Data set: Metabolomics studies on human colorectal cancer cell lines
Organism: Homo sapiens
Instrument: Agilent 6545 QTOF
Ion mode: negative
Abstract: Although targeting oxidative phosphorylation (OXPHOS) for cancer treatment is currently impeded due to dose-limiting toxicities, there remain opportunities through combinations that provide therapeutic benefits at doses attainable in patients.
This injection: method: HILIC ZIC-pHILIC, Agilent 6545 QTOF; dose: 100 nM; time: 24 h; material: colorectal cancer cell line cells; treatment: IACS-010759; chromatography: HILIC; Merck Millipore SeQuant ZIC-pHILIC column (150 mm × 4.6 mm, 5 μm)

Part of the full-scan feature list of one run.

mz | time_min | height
342.025 | 2.09 | 1.4e4
435.084 | 2.10 | 2.7e5
418.079 | 2.10 | 2.6e5
234.004 | 2.10 | 2.0e5
252.015 | 2.10 | 1.3e5
234.023 | 2.10 | 1.1e5
329.092 | 2.10 | 8.2e4
416.090 | 2.10 | 8.1e4
373.082 | 2.10 | 7.9e4
190.014 | 2.10 | 7.8e4
434.100 | 2.10 | 7.5e4
326.030 | 2.10 | 7.0e4
433.066 | 2.10 | 5.7e4
616.065 | 2.10 | 5.6e4
389.076 | 2.10 | 5.3e4
146.025 | 2.10 | 5.2e4
799.132 | 2.10 | 5.1e4
329.113 | 2.10 | 4.2e4
326.050 | 2.10 | 4.0e4
190.031 | 2.10 | 3.9e4
708.093 | 2.10 | 3.9e4
634.076 | 2.10 | 3.6e4
817.144 | 2.10 | 3.4e4
391.095 | 2.10 | 3.4e4
389.099 | 2.10 | 2.7e4
433.090 | 2.10 | 2.7e4
717.102 | 2.10 | 2.4e4
617.083 | 2.10 | 2.2e4
347.104 | 2.10 | 2.1e4
608.104 | 2.10 | 2.0e4
138.020 | 2.10 | 1.9e4
233.020 | 2.10 | 1.9e4
407.089 | 2.10 | 1.8e4
372.098 | 2.10 | 1.8e4
164.035 | 2.10 | 1.7e4
652.087 | 2.10 | 1.7e4
344.041 | 2.10 | 1.7e4
599.098 | 2.10 | 1.7e4
516.570 | 2.10 | 1.6e4
426.082 | 2.10 | 1.6e4
1016.132 | 2.10 | 1.6e4
726.106 | 2.10 | 1.6e4
708.595 | 2.10 | 1.5e4
298.035 | 2.10 | 1.5e4
835.157 | 2.10 | 1.4e4
478.069 | 2.10 | 1.4e4
599.153 | 2.10 | 1.4e4
716.605 | 2.10 | 1.4e4
617.164 | 2.10 | 1.3e4
206.009 | 2.10 | 1.1e4
538.092 | 2.10 | 1.1e4
189.031 | 2.10 | 1.1e4
547.080 | 2.10 | 1.1e4
325.047 | 2.10 | 1.1e4
238.051 | 2.10 | 1.0e4
252.034 | 2.11 | 7.2e4
146.040 | 2.11 | 2.7e4
451.077 | 2.11 | 1.8e4
224.020 | 2.11 | 1.2e4
208.025 | 2.11 | 1.1e4
252.998 | 2.14 | 3.2e4
435.106 | 2.52 | 2.8e4
86.011 | 2.76 | 1.1e4
131.013 | 2.95 | 1.4e4
435.106 | 3.03 | 1.7e4
904.618 | 3.11 | 1.6e4
778.513 | 3.12 | 3.9e4
888.608 | 3.14 | 1.8e4
789.547 | 3.17 | 3.2e4
887.563 | 3.21 | 4.6e4
883.532 | 3.21 | 2.3e4
865.499 | 3.21 | 1.5e4
859.532 | 3.21 | 1.5e4
885.548 | 3.22 | 6.0e4
760.513 | 3.22 | 4.9e4
773.532 | 3.22 | 3.4e4
863.564 | 3.23 | 1.1e5
473.281 | 3.23 | 8.6e4
788.543 | 3.23 | 7.2e4
861.548 | 3.23 | 5.0e4
473.304 | 3.23 | 4.4e4
835.533 | 3.24 | 9.9e4
745.499 | 3.24 | 1.8e4
833.517 | 3.25 | 3.5e4
747.516 | 3.25 | 2.8e4
786.528 | 3.25 | 2.0e4
732.482 | 3.25 | 1.2e4
655.417 | 3.26 | 1.3e4
774.539 | 3.27 | 2.7e4
807.501 | 3.27 | 2.2e4
745.550 | 3.30 | 1.4e4
655.421 | 3.30 | 1.4e4
746.513 | 3.31 | 3.7e4
325.203 | 3.31 | 1.6e4
253.216 | 3.32 | 3.7e4
253.235 | 3.32 | 1.8e4
473.399 | 3.32 | 1.8e4
537.508 | 3.32 | 1.6e4
339.222 | 3.32 | 1.1e4
646.612 | 3.33 | 4.6e4
